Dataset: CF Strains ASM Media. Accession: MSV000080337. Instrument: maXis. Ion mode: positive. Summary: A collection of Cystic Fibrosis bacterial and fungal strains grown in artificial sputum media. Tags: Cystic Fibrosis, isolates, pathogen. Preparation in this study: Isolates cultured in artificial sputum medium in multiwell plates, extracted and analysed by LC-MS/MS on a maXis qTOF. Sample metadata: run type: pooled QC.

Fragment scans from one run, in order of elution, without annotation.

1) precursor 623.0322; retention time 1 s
125.990 = 11; 186.960 = 8; 269.937 = 10; 308.937 = 10; 329.959 = 14; 331.955 = 12; 351.963 = 15; 373.960 = 14; 393.972 = 21; 395.973 = 9; 413.972 = 23; 415.971 = 20; 455.991 = 16; 457.984 = 12; 475.991 = 43; 476.998 = 11; 477.990 = 44; 478.980 = 13; 494.001 = 11; 540.005 = 90; 558.015 = 37; 623.034 = 100

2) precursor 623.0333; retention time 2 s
123.992 = 7; 186.965 = 6; 287.941 = 8; 291.940 = 6; 329.958 = 7; 331.954 = 11; 333.947 = 10; 373.966 = 10; 393.971 = 21; 413.976 = 13; 415.973 = 11; 455.989 = 17; 457.974 = 8; 475.994 = 27; 477.004 = 7; 477.988 = 52; 478.984 = 6; 540.005 = 77; 541.011 = 11; 558.013 = 28; 559.026 = 6; 623.030 = 100

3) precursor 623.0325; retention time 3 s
125.988 = 11; 269.939 = 11; 274.933 = 7; 290.006 = 8; 290.925 = 7; 291.941 = 6; 292.922 = 6; 333.954 = 6; 351.960 = 12; 393.972 = 17; 413.979 = 12; 415.971 = 16; 455.990 = 22; 475.997 = 31; 477.000 = 7; 477.992 = 26; 478.987 = 9; 495.994 = 7; 540.005 = 94; 541.003 = 21; 558.018 = 12; 623.034 = 100

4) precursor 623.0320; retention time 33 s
248.975 = 9; 287.942 = 11; 290.924 = 13; 306.938 = 10; 331.954 = 10; 351.959 = 14; 353.957 = 16; 371.970 = 11; 393.970 = 47; 413.974 = 15; 414.975 = 9; 415.977 = 13; 416.960 = 9; 455.986 = 25; 457.985 = 14; 475.993 = 31; 477.989 = 41; 479.004 = 11; 540.007 = 97; 541.012 = 18; 558.018 = 32; 623.032 = 100

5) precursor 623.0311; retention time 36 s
245.933 = 8; 289.945 = 8; 312.991 = 6; 331.954 = 11; 351.954 = 6; 352.943 = 6; 353.955 = 7; 371.962 = 6; 373.977 = 6; 393.970 = 18; 413.976 = 11; 415.975 = 8; 433.987 = 8; 455.988 = 12; 475.996 = 20; 477.989 = 35; 478.982 = 8; 540.006 = 68; 541.006 = 14; 558.015 = 24; 559.014 = 10; 623.031 = 100

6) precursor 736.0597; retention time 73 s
107.962 = 9; 115.034 = 14; 209.049 = 9; 276.239 = 15; 304.949 = 12; 409.957 = 10; 446.873 = 10; 500.895 = 10; 529.087 = 11; 543.055 = 7; 572.670 = 9; 574.832 = 10; 576.320 = 8; 586.828 = 10; 602.026 = 8; 612.042 = 13; 622.026 = 11; 622.542 = 7; 644.010 = 100; 644.072 = 10; 645.010 = 10; 646.033 = 9

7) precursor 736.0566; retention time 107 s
115.036 = 17; 323.933 = 13; 386.140 = 6; 455.800 = 8; 463.784 = 11; 469.986 = 7; 503.015 = 9; 532.885 = 9; 539.061 = 7; 540.931 = 11; 546.838 = 9; 555.223 = 12; 562.831 = 11; 576.845 = 9; 587.753 = 7; 622.012 = 6; 632.902 = 7; 636.969 = 6; 643.861 = 10; 644.007 = 100; 645.004 = 21; 699.090 = 6

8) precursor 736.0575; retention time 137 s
115.034 = 17; 239.030 = 4; 466.833 = 6; 472.195 = 5; 532.815 = 7; 546.926 = 5; 582.262 = 7; 587.107 = 5; 589.798 = 5; 604.854 = 6; 607.849 = 8; 616.832 = 5; 642.283 = 6; 643.276 = 8; 643.861 = 5; 644.011 = 100; 644.113 = 6; 644.511 = 5; 645.022 = 14; 645.668 = 5; 646.023 = 8; 648.449 = 4

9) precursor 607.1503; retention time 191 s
220.099 = 10; 228.034 = 12; 261.767 = 9; 301.069 = 100; 302.079 = 24; 303.078 = 10; 312.947 = 15; 323.053 = 16; 325.050 = 11; 329.068 = 21; 329.170 = 12; 330.101 = 10; 343.095 = 13; 355.064 = 12; 371.098 = 10; 394.446 = 14; 409.085 = 9; 418.978 = 11; 427.082 = 10; 481.092 = 10; 518.913 = 12; 605.098 = 10

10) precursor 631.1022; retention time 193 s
180.100 = 12; 185.018 = 11; 279.087 = 10; 286.021 = 13; 302.065 = 19; 330.159 = 12; 353.274 = 10; 358.863 = 12; 358.957 = 9; 371.068 = 10; 431.035 = 12; 467.039 = 10; 469.009 = 9; 476.994 = 17; 488.762 = 11; 498.980 = 12; 511.037 = 13; 538.083 = 12; 564.031 = 11; 622.026 = 100; 623.028 = 13; 624.045 = 13

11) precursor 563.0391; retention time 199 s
156.011 = 6; 293.013 = 100; 294.016 = 19; 295.009 = 12; 345.001 = 5; 363.012 = 5

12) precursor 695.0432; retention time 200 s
108.045 = 15; 156.009 = 16; 194.071 = 12; 271.030 = 100; 272.038 = 20; 273.842 = 16; 293.017 = 21; 388.045 = 13; 401.012 = 12; 426.962 = 11; 427.008 = 15; 447.066 = 12; 516.014 = 13; 579.005 = 23; 579.996 = 24; 581.008 = 27; 582.988 = 14; 597.014 = 61; 598.010 = 12; 599.012 = 15; 612.229 = 12; 618.998 = 17

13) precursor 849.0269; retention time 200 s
271.025 = 19; 272.026 = 12; 293.010 = 41; 295.018 = 16; 303.064 = 12; 307.193 = 14; 308.988 = 100; 309.988 = 19; 311.026 = 11; 314.995 = 17; 328.035 = 13; 379.993 = 18; 401.043 = 12; 546.926 = 11; 579.001 = 18; 586.000 = 12; 597.010 = 25; 598.026 = 11; 637.002 = 12; 658.939 = 12; 712.960 = 12; 808.012 = 19

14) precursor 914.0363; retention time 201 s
242.953 = 4; 283.760 = 5; 293.013 = 100; 293.066 = 6; 294.019 = 13; 295.014 = 8; 311.021 = 6; 337.000 = 5; 642.419 = 5; 644.007 = 18; 645.022 = 7

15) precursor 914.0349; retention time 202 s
132.986 = 11; 202.129 = 10; 218.057 = 9; 255.140 = 11; 271.027 = 11; 293.012 = 100; 293.053 = 9; 294.016 = 23; 295.010 = 18; 309.983 = 9; 314.996 = 16; 379.970 = 9; 467.069 = 9; 547.098 = 9; 644.013 = 14; 658.945 = 9; 671.290 = 9; 692.326 = 9; 750.877 = 9; 767.792 = 10; 793.311 = 9; 801.929 = 10

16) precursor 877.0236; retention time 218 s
199.104 = 4; 259.047 = 4; 285.010 = 5; 286.034 = 4; 291.045 = 4; 307.002 = 100; 307.246 = 5; 308.006 = 13; 308.045 = 6; 308.996 = 57; 309.999 = 8; 328.986 = 5; 520.911 = 4; 540.926 = 4; 568.065 = 4; 591.009 = 5; 596.464 = 5; 605.837 = 5; 611.000 = 6; 612.106 = 5; 698.863 = 4; 710.806 = 5

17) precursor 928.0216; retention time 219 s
235.079 = 10; 306.743 = 7; 307.002 = 100; 307.056 = 6; 308.005 = 18; 308.998 = 26; 309.997 = 9; 325.016 = 10; 328.997 = 8; 348.025 = 7; 480.029 = 7; 607.989 = 6; 608.988 = 7; 624.991 = 12; 625.982 = 6; 626.978 = 9; 627.998 = 6; 641.985 = 6; 644.006 = 23; 645.020 = 11; 720.874 = 7; 844.027 = 7

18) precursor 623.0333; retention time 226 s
151.077 = 9; 248.919 = 9; 289.937 = 14; 289.992 = 9; 290.928 = 11; 291.935 = 10; 292.920 = 10; 331.955 = 14; 351.962 = 10; 352.943 = 9; 393.968 = 21; 413.978 = 14; 415.974 = 27; 455.990 = 18; 475.999 = 13; 477.990 = 39; 478.067 = 9; 540.006 = 86; 541.008 = 14; 558.014 = 42; 559.022 = 10; 623.032 = 100

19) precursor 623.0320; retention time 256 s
247.932 = 15; 270.980 = 12; 289.942 = 19; 291.941 = 11; 331.954 = 46; 351.953 = 15; 352.941 = 12; 353.957 = 12; 393.972 = 23; 395.961 = 10; 413.974 = 16; 414.968 = 10; 415.971 = 25; 455.987 = 24; 456.023 = 11; 475.992 = 13; 477.989 = 57; 478.987 = 12; 479.032 = 12; 540.007 = 100; 558.018 = 35; 623.033 = 84

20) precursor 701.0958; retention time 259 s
333.063 = 51; 334.066 = 9; 355.045 = 100; 356.046 = 16; 357.041 = 7; 385.050 = 4; 681.078 = 4

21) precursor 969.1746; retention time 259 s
218.028 = 8; 311.079 = 23; 312.091 = 8; 325.965 = 8; 329.651 = 7; 333.065 = 18; 334.069 = 7; 355.047 = 38; 356.055 = 6; 402.024 = 8; 513.066 = 7; 513.566 = 6; 595.228 = 6; 658.639 = 8; 659.102 = 100; 659.992 = 6; 660.104 = 30; 661.097 = 20; 662.094 = 9; 681.083 = 12; 682.092 = 6; 751.038 = 7

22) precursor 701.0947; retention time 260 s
214.927 = 5; 256.119 = 4; 280.205 = 4; 304.072 = 4; 305.012 = 4; 311.079 = 4; 312.092 = 6; 333.063 = 58; 334.063 = 10; 339.101 = 4; 349.031 = 4; 355.044 = 100; 356.048 = 34; 357.045 = 12; 368.083 = 4; 369.034 = 5; 386.066 = 4; 393.182 = 5; 459.071 = 5; 465.001 = 5; 554.924 = 4; 661.097 = 5

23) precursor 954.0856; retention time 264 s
254.895 = 9; 272.840 = 9; 311.083 = 7; 333.061 = 100; 333.110 = 8; 334.063 = 17; 335.055 = 20; 336.062 = 7; 420.155 = 7; 491.891 = 8; 552.949 = 8; 576.759 = 7; 590.827 = 7; 593.284 = 7; 598.846 = 7; 613.105 = 10; 637.074 = 9; 644.729 = 7; 681.064 = 8; 720.981 = 7; 781.185 = 12; 865.175 = 8

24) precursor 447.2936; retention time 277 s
129.050 = 14; 131.000 = 10; 166.970 = 9; 181.065 = 12; 219.946 = 10; 231.058 = 8; 233.996 = 16; 234.069 = 10; 242.900 = 11; 242.935 = 10; 262.183 = 10; 263.004 = 8; 273.902 = 14; 280.894 = 13; 284.082 = 15; 290.954 = 10; 300.857 = 10; 300.923 = 12; 321.003 = 10; 333.012 = 8; 336.201 = 13; 447.292 = 100

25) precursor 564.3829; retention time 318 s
255.035 = 27; 268.126 = 19; 283.047 = 20; 295.123 = 28; 341.838 = 22; 351.166 = 21; 356.915 = 17; 371.229 = 27; 376.935 = 26; 380.913 = 19; 390.803 = 18; 398.849 = 28; 402.853 = 20; 412.962 = 18; 424.953 = 17; 433.114 = 21; 458.032 = 18; 459.948 = 20; 469.315 = 22; 524.507 = 65; 559.161 = 22; 564.382 = 100

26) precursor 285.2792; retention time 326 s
112.988 = 11; 117.096 = 20; 130.994 = 11; 141.055 = 10; 156.083 = 13; 167.070 = 15; 184.073 = 12; 184.111 = 100; 185.114 = 15; 194.096 = 13; 196.106 = 12; 198.203 = 19; 211.101 = 14; 212.106 = 59; 212.134 = 16; 213.106 = 13; 229.006 = 11; 240.105 = 19; 251.243 = 11; 263.934 = 12; 268.094 = 98; 269.098 = 24

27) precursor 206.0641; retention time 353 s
124.083 = 64; 183.112 = 35; 183.911 = 19; 184.109 = 100; 184.141 = 33; 185.113 = 35

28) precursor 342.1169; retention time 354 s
160.111 = 9; 212.106 = 5; 242.115 = 5; 267.205 = 4; 268.096 = 100; 268.144 = 8; 269.099 = 16; 269.132 = 4; 276.090 = 5; 286.110 = 10; 305.081 = 7; 314.087 = 5; 316.086 = 11; 319.095 = 4; 328.100 = 12; 333.105 = 7; 342.116 = 13

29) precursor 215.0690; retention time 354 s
66.005 = 6; 82.977 = 9; 87.964 = 7; 110.044 = 7; 110.934 = 10; 112.983 = 8; 113.959 = 7; 115.999 = 8; 131.972 = 12; 135.122 = 9; 139.050 = 7; 182.093 = 6; 184.110 = 100; 184.219 = 10; 185.115 = 14; 196.112 = 12; 204.010 = 7; 210.082 = 7; 210.973 = 7; 212.107 = 73; 213.109 = 25

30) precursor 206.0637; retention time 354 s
107.049 = 22; 125.936 = 21; 162.057 = 26; 173.859 = 22; 174.954 = 36; 180.004 = 32; 184.110 = 100; 185.113 = 24; 189.066 = 20

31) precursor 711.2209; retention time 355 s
277.165 = 5; 336.119 = 44; 337.120 = 14; 388.072 = 6; 398.091 = 100; 399.092 = 22; 400.095 = 5; 416.101 = 93; 417.102 = 20; 418.107 = 6; 420.094 = 4; 711.220 = 10

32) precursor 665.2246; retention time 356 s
268.090 = 5; 278.991 = 4; 336.119 = 14; 336.201 = 5; 337.118 = 6; 352.093 = 100; 352.176 = 5; 353.097 = 28; 354.096 = 10; 449.014 = 4; 477.094 = 4; 628.110 = 5

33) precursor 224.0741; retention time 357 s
91.052 = 38; 97.986 = 32; 102.945 = 26; 111.973 = 47; 113.959 = 23; 116.971 = 41; 121.061 = 23; 122.907 = 27; 130.999 = 28; 131.081 = 31; 132.889 = 34; 135.043 = 74; 155.083 = 37; 164.934 = 34; 173.038 = 45; 179.069 = 35; 184.114 = 38; 207.052 = 53; 209.029 = 27; 211.890 = 34; 212.108 = 100; 213.112 = 28

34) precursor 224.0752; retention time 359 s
55.891 = 18; 97.966 = 18; 97.989 = 28; 98.984 = 20; 119.057 = 22; 121.065 = 28; 128.067 = 34; 131.000 = 44; 142.003 = 20; 142.055 = 19; 149.008 = 24; 163.043 = 25; 163.068 = 20; 179.064 = 27; 180.063 = 19; 184.114 = 100; 185.116 = 22; 207.052 = 26; 209.009 = 43; 212.098 = 21; 212.117 = 25; 213.110 = 21

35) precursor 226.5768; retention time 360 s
97.966 = 36; 97.989 = 37; 102.037 = 33; 113.965 = 39; 115.999 = 24; 130.999 = 26; 142.950 = 24; 145.068 = 28; 147.091 = 15; 149.061 = 20; 179.061 = 56; 184.112 = 47; 184.138 = 22; 185.113 = 33; 200.105 = 34; 201.051 = 29; 207.055 = 26; 208.059 = 34; 212.108 = 100; 213.116 = 22

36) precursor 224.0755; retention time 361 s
82.978 = 53; 97.988 = 47; 103.003 = 43; 112.951 = 66; 113.963 = 54; 116.006 = 50; 117.066 = 37; 131.000 = 45; 131.975 = 48; 132.844 = 62; 146.030 = 45; 163.043 = 48; 171.051 = 48; 179.063 = 100; 184.109 = 63; 185.110 = 57; 206.091 = 51; 207.058 = 44; 208.059 = 67; 210.057 = 41; 212.102 = 42; 213.113 = 55

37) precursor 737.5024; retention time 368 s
112.989 = 8; 116.076 = 10; 120.076 = 9; 149.012 = 11; 169.016 = 9; 184.076 = 10; 185.078 = 7; 191.125 = 7; 208.977 = 8; 319.949 = 8; 332.160 = 8; 347.129 = 7; 360.156 = 8; 378.283 = 10; 379.308 = 7; 390.811 = 8; 466.344 = 8; 563.909 = 7; 581.520 = 7; 644.010 = 27; 645.018 = 7; 737.506 = 100

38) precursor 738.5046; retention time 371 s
115.029 = 29; 131.006 = 29; 173.129 = 25; 197.129 = 30; 225.111 = 24; 240.996 = 20; 315.163 = 20; 427.275 = 19; 459.219 = 25; 460.934 = 22; 550.181 = 22; 552.878 = 22; 600.497 = 19; 644.008 = 57; 644.997 = 25; 675.003 = 19; 719.014 = 18; 728.136 = 22; 733.300 = 23; 735.229 = 23; 735.568 = 22; 738.507 = 100

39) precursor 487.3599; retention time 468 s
149.007 = 7; 160.993 = 9; 165.136 = 10; 179.006 = 10; 270.213 = 15; 282.161 = 8; 283.258 = 7; 289.775 = 9; 302.137 = 10; 313.179 = 9; 318.997 = 5; 337.127 = 6; 345.231 = 7; 384.030 = 5; 419.194 = 8; 436.745 = 7; 450.262 = 9; 473.652 = 9; 482.410 = 5; 482.576 = 7; 487.359 = 100

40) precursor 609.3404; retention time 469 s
166.978 = 6; 184.070 = 13; 198.855 = 9; 277.208 = 6; 297.093 = 5; 322.182 = 7; 337.138 = 6; 341.823 = 5; 368.224 = 8; 371.164 = 7; 393.251 = 9; 419.194 = 8; 467.757 = 6; 471.151 = 8; 516.913 = 6; 525.213 = 6; 553.786 = 8; 568.184 = 7; 596.111 = 8; 607.017 = 6; 607.399 = 5; 609.340 = 100

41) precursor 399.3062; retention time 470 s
133.960 = 10; 141.029 = 10; 143.119 = 9; 158.106 = 11; 195.219 = 13; 244.194 = 7; 264.263 = 8; 265.172 = 7; 294.249 = 9; 296.227 = 18; 331.950 = 7; 377.263 = 16; 399.310 = 100

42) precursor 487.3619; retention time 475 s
138.098 = 8; 154.910 = 7; 193.034 = 7; 209.015 = 8; 224.882 = 10; 226.982 = 7; 259.089 = 8; 268.172 = 7; 271.984 = 9; 286.987 = 5; 301.133 = 9; 315.199 = 6; 371.160 = 6; 375.223 = 5; 397.013 = 6; 408.961 = 8; 419.182 = 4; 469.328 = 8; 471.290 = 5; 480.234 = 7; 487.360 = 100

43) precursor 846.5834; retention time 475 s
87.048 = 13; 117.087 = 13; 153.131 = 13; 184.073 = 100; 204.081 = 15; 276.934 = 11; 313.060 = 11; 330.207 = 13; 369.351 = 11; 465.752 = 13; 493.723 = 16; 495.567 = 12; 540.955 = 10; 568.218 = 12; 638.009 = 11; 659.596 = 10; 661.615 = 17; 666.514 = 10; 687.607 = 11; 703.663 = 11; 843.752 = 11; 846.592 = 16

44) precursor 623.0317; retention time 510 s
115.081 = 12; 205.121 = 8; 264.267 = 20; 287.947 = 10; 331.956 = 9; 333.948 = 8; 392.003 = 7; 393.968 = 29; 411.971 = 10; 413.979 = 9; 415.972 = 9; 455.986 = 12; 457.977 = 11; 475.994 = 8; 477.987 = 16; 478.997 = 10; 540.005 = 63; 541.009 = 8; 554.671 = 7; 558.022 = 13; 581.601 = 8; 623.032 = 100

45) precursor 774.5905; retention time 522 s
107.078 = 15; 117.087 = 16; 140.980 = 10; 177.162 = 10; 184.071 = 100; 195.003 = 10; 264.265 = 16; 265.276 = 13; 314.786 = 14; 339.285 = 11; 432.481 = 12; 477.382 = 12; 496.280 = 11; 547.332 = 14; 568.550 = 13; 591.573 = 12; 600.975 = 15; 660.994 = 13; 675.619 = 18; 711.524 = 12; 735.715 = 11; 774.595 = 23

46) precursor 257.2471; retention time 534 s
118.063 = 10; 120.083 = 9; 128.044 = 6; 130.067 = 7; 133.048 = 6; 134.923 = 7; 146.059 = 26; 147.066 = 23; 150.101 = 8; 151.943 = 7; 158.979 = 9; 174.062 = 9; 174.130 = 7; 175.063 = 100; 184.076 = 7; 186.056 = 11; 187.060 = 10; 188.071 = 13; 189.069 = 7; 202.089 = 7; 207.051 = 11; 208.882 = 11

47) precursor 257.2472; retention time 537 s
104.047 = 13; 119.068 = 7; 128.141 = 8; 133.052 = 11; 146.059 = 18; 147.066 = 45; 156.083 = 11; 158.056 = 9; 160.075 = 9; 162.052 = 11; 170.056 = 13; 172.126 = 11; 174.051 = 9; 175.062 = 100; 176.068 = 11; 186.054 = 22; 188.069 = 14; 189.080 = 9; 190.090 = 9; 200.108 = 11; 202.095 = 7; 236.035 = 7

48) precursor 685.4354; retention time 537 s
184.073 = 20; 205.107 = 6; 280.255 = 6; 285.837 = 6; 309.224 = 8; 337.277 = 9; 357.189 = 6; 403.224 = 7; 424.379 = 8; 425.314 = 7; 441.244 = 8; 465.820 = 7; 547.480 = 7; 572.985 = 8; 609.416 = 10; 625.210 = 7; 644.129 = 7; 665.442 = 6; 671.331 = 7; 681.003 = 6; 683.677 = 6; 685.434 = 100

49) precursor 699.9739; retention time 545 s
117.092 = 10; 120.969 = 10; 124.999 = 9; 152.949 = 10; 184.073 = 100; 186.127 = 13; 190.115 = 11; 200.116 = 9; 201.076 = 10; 215.149 = 9; 247.242 = 10; 291.219 = 12; 311.129 = 10; 313.190 = 10; 341.298 = 10; 413.092 = 9; 450.305 = 11; 559.518 = 10; 561.506 = 14; 563.511 = 23; 605.538 = 13; 697.582 = 13

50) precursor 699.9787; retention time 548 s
118.094 = 10; 131.033 = 13; 183.782 = 10; 184.072 = 100; 186.120 = 22; 200.119 = 12; 215.140 = 13; 224.057 = 11; 235.220 = 13; 248.174 = 10; 255.153 = 12; 283.278 = 11; 297.367 = 12; 331.226 = 10; 355.253 = 12; 480.404 = 10; 487.340 = 12; 535.486 = 14; 563.499 = 19; 603.521 = 13; 605.378 = 10; 699.985 = 12

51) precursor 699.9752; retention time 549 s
99.079 = 13; 115.072 = 10; 117.088 = 19; 157.147 = 12; 160.132 = 12; 171.116 = 11; 175.132 = 15; 184.072 = 100; 186.123 = 13; 203.122 = 10; 223.094 = 10; 268.266 = 10; 339.138 = 10; 372.241 = 11; 442.292 = 10; 462.399 = 10; 563.505 = 24; 584.370 = 10; 603.528 = 14; 605.549 = 15; 619.398 = 9; 699.973 = 17

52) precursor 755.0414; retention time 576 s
101.098 = 15; 117.087 = 20; 118.090 = 13; 164.016 = 15; 175.132 = 33; 177.064 = 13; 184.072 = 100; 186.127 = 27; 187.128 = 16; 215.143 = 15; 215.161 = 16; 216.150 = 20; 233.179 = 21; 244.163 = 15; 245.164 = 15; 258.152 = 15; 291.209 = 17; 302.207 = 19; 305.193 = 15; 349.270 = 15; 445.290 = 16; 621.421 = 13

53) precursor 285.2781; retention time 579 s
52.957 = 7; 63.059 = 8; 130.063 = 14; 131.063 = 8; 146.059 = 29; 146.093 = 8; 147.068 = 13; 161.039 = 9; 163.935 = 11; 174.054 = 8; 175.062 = 92; 176.075 = 20; 177.071 = 9; 186.054 = 100; 187.054 = 18; 188.069 = 50; 189.076 = 14; 199.060 = 8; 199.094 = 9; 200.065 = 20; 201.079 = 11; 202.087 = 13

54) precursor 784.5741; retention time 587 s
84.962 = 8; 86.093 = 10; 117.087 = 17; 118.092 = 7; 175.132 = 14; 176.131 = 7; 183.922 = 8; 184.073 = 100; 186.123 = 7; 196.867 = 8; 199.924 = 9; 259.294 = 7; 291.217 = 11; 311.296 = 7; 355.069 = 8; 443.019 = 8; 515.156 = 7; 599.546 = 8; 609.389 = 8; 689.638 = 11; 782.814 = 7; 784.586 = 10

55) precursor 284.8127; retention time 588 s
80.974 = 9; 123.998 = 9; 146.058 = 20; 147.062 = 40; 147.091 = 12; 159.072 = 10; 175.061 = 35; 176.074 = 9; 180.074 = 9; 186.053 = 100; 187.055 = 18; 188.070 = 38; 199.059 = 9; 200.071 = 28; 201.069 = 9; 202.085 = 9; 203.077 = 10; 210.884 = 10; 214.087 = 10; 216.094 = 9; 229.198 = 10; 230.119 = 9

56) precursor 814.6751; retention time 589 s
86.092 = 9; 107.964 = 4; 184.072 = 100; 185.075 = 7; 191.177 = 5; 205.127 = 5; 207.997 = 6; 250.251 = 7; 252.271 = 4; 264.268 = 26; 264.298 = 5; 265.266 = 5; 282.274 = 8; 347.147 = 4; 616.595 = 11; 617.605 = 5; 634.614 = 9; 635.615 = 6; 675.642 = 5; 796.682 = 5; 810.602 = 5; 812.779 = 4

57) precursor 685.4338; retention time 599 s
89.057 = 17; 97.937 = 10; 109.099 = 9; 203.124 = 14; 273.211 = 10; 295.143 = 11; 298.874 = 14; 313.282 = 14; 317.192 = 9; 334.985 = 9; 384.338 = 12; 394.237 = 16; 418.243 = 10; 421.199 = 13; 439.158 = 20; 452.970 = 13; 476.322 = 10; 487.313 = 10; 591.538 = 12; 592.384 = 13; 681.501 = 11; 685.436 = 100

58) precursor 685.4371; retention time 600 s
87.044 = 13; 97.098 = 11; 101.094 = 14; 133.087 = 11; 164.009 = 28; 200.119 = 12; 203.128 = 14; 215.117 = 12; 221.132 = 12; 229.144 = 11; 262.254 = 11; 291.216 = 13; 375.146 = 14; 401.231 = 12; 411.239 = 12; 417.247 = 11; 448.156 = 14; 465.263 = 14; 475.283 = 12; 495.399 = 11; 665.514 = 12; 685.436 = 100

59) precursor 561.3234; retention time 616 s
134.102 = 9; 247.832 = 8; 256.160 = 6; 261.147 = 9; 271.112 = 6; 281.251 = 7; 281.294 = 14; 282.279 = 100; 291.158 = 8; 299.305 = 32; 309.328 = 15; 309.832 = 8; 310.077 = 7; 310.308 = 92; 327.335 = 24; 361.178 = 8; 370.390 = 7; 394.979 = 7; 515.327 = 7; 559.376 = 14; 559.522 = 8; 561.327 = 28

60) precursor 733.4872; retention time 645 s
101.091 = 13; 117.082 = 13; 140.060 = 12; 157.120 = 41; 184.072 = 100; 185.079 = 16; 200.124 = 31; 206.139 = 55; 215.165 = 13; 255.156 = 13; 256.157 = 14; 264.192 = 13; 266.851 = 15; 446.852 = 16; 519.656 = 13; 591.533 = 39; 592.529 = 14; 596.479 = 15; 615.514 = 13; 617.504 = 15; 696.995 = 18; 729.628 = 13

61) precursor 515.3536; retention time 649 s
105.070 = 11; 135.115 = 12; 137.058 = 18; 185.181 = 11; 188.870 = 14; 215.779 = 10; 256.263 = 19; 256.294 = 12; 277.142 = 9; 283.021 = 11; 307.803 = 10; 318.791 = 15; 319.829 = 12; 325.815 = 9; 336.816 = 11; 355.819 = 12; 447.307 = 9; 470.315 = 11; 513.327 = 12; 513.399 = 17; 513.518 = 17; 515.353 = 100

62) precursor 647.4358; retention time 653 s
82.948 = 14; 135.092 = 14; 147.111 = 16; 201.257 = 13; 211.089 = 11; 252.272 = 11; 252.309 = 13; 262.247 = 20; 263.253 = 15; 264.268 = 100; 265.272 = 42; 282.309 = 13; 296.299 = 11; 329.157 = 15; 395.130 = 12; 485.341 = 11; 503.337 = 11; 588.530 = 12; 595.219 = 11; 645.497 = 12; 645.628 = 11; 647.439 = 32

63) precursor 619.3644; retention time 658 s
125.994 = 19; 242.283 = 18; 242.931 = 17; 250.934 = 17; 264.265 = 24; 352.979 = 19; 373.953 = 18; 393.966 = 46; 394.399 = 17; 427.871 = 22; 456.786 = 17; 475.993 = 25; 476.046 = 17; 477.986 = 48; 515.320 = 20; 540.005 = 100; 541.012 = 29; 558.020 = 40; 573.356 = 17; 616.561 = 18; 617.581 = 19; 619.370 = 78
